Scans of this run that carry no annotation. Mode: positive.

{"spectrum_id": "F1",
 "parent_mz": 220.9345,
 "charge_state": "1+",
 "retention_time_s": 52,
 "masses": [90.9767,91.0542,118.0425,119.0492,135.0441,161.0977,163.0389,163.0760,178.1227],
 "heights": [525,252,42,999,222,48,456,92,969]}

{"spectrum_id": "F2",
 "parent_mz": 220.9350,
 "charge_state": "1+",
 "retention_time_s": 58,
 "masses": [90.9767,91.0543,118.0429,119.0492,135.0440,163.0390,163.0753,178.1227],
 "heights": [556,241,48,986,233,539,83,999]}

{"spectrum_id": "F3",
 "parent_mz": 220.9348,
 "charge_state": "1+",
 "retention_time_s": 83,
 "masses": [90.9767,91.0543,118.0428,119.0492,135.0440,163.0390,163.0775,178.1227],
 "heights": [522,270,57,963,267,690,81,999]}

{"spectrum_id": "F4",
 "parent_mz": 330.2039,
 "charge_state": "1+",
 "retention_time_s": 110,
 "masses": [124.0870,148.0884,165.1136,166.1185,207.1243,223.0658,225.0468,230.1444,237.9111,308.9021],
 "heights": [901,51,999,95,642,68,56,74,93,133]}

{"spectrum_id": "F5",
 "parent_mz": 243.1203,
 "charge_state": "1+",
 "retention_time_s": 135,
 "masses": [141.0628,162.0101,181.1047,197.0118,215.0076,215.0262,220.9941,243.1198],
 "heights": [44,54,61,488,56,300,139,999]}

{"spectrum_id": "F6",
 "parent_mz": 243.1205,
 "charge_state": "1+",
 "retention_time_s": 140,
 "masses": [85.0526,162.0087,179.0018,197.0151,197.1177,215.0232,220.9083,220.9946,243.1201],
 "heights": [23,85,37,492,34,220,36,51,999]}

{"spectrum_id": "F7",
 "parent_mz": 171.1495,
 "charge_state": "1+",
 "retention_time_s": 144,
 "masses": [88.9539,89.0722,107.9520,122.0212,125.9630,130.9685,132.0057,148.9796,150.0167,171.1522],
 "heights": [290,469,101,519,122,269,196,587,999,631]}

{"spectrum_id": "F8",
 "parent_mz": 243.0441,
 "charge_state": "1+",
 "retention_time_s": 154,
 "masses": [84.9605,105.0340,113.0603,162.0093,197.0122,198.0177,215.0229,220.0313,220.9959],
 "heights": [43,61,38,46,999,68,387,70,202]}

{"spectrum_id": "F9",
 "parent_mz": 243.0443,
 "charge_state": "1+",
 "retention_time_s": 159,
 "masses": [105.0342,159.9704,162.0094,179.0039,197.0121,198.0181,215.0229,220.9956],
 "heights": [112,44,61,164,999,67,385,149]}

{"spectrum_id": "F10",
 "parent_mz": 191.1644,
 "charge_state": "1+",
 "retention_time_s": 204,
 "masses": [105.0711,105.9642,107.9599,116.9662,128.0193,133.0648,139.9824,146.0316,165.0638,167.9794],
 "heights": [170,330,248,416,999,687,606,176,751,851]}

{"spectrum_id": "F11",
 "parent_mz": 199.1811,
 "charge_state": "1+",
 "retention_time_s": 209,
 "masses": [88.9686,100.0757,125.0027,128.9508,131.9743,135.9455,146.9614,153.9561,158.9615,199.1805],
 "heights": [178,206,209,999,235,332,816,256,313,264]}

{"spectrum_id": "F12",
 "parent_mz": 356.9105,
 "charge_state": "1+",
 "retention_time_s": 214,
 "masses": [80.9487,90.9767,96.9763,113.8938,123.1174,220.8810,220.9347,288.9212],
 "heights": [56,999,38,37,40,41,933,339]}

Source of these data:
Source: Zea mays with Bacillus subtilis
Instrument: Q-Exactive
Preparation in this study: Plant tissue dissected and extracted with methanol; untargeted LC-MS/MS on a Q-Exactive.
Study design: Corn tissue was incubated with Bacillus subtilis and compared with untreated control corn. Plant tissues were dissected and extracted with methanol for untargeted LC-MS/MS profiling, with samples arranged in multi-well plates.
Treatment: Bacillus subtilis inoculation
Material: corn plant tissue
Extract: methanol
Data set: Corn-Bacillus Interaction V
